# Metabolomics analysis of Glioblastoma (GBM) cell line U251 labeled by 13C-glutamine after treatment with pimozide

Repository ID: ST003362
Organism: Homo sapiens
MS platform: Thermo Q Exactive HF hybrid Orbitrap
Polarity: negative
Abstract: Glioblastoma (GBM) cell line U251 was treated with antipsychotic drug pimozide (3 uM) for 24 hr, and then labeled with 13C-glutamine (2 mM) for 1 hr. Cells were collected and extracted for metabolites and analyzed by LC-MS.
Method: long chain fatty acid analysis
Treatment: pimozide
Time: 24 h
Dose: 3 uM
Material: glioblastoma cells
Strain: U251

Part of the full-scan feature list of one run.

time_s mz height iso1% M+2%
1032 459.328 7.7e4 - -
1033 383.317 9.4e4 - -
1033 747.567 1.3e5 42 -
1033 422.365 2.4e5 - -
1034 325.312 1.9e5 - -
1035 763.566 2.0e5 50 13
1035 777.582 9.0e4 49 16
1035 766.527 1.4e5 - -
1036 395.245 9.4e4 26 -
1036 767.531 6.6e4 34 -
1036 423.279 7.9e4 - -
1036 780.541 6.6e4 - -
1037 706.506 8.0e4 42 -
1037 399.292 6.0e4 - -
1039 759.574 6.4e4 - -
1039 747.503 8.9e4 - -
1039 750.528 5.6e4 44 21
1040 716.535 2.9e5 47 -
1040 730.551 2.0e5 47 16
1041 694.505 6.3e4 - -
1041 393.292 2.4e5 29 -
1042 481.447 2.4e5 - -
1042 761.587 1.0e5 49 -
1042 747.569 2.7e5 45 17
1042 756.523 1.7e5 46 -
1042 770.545 5.8e4 47 -
1042 552.184 5.6e4 29 -
1043 794.559 7.4e4 42 -
1045 379.283 5.7e4 - -
1045 357.302 2.3e5 24 -
1046 726.513 1.3e5 36 45
1046 719.501 1.1e5 44 20
1046 790.483 8.0e4 43 -
1047 772.516 2.2e5 44 29
1047 786.532 1.3e5 50 -
1048 784.512 6.4e4 52 -
1048 459.327 6.4e4 39 -
1048 770.501 1.5e5 44 -
1048 782.559 8.2e4 44 -
1049 367.302 8.0e4 - -
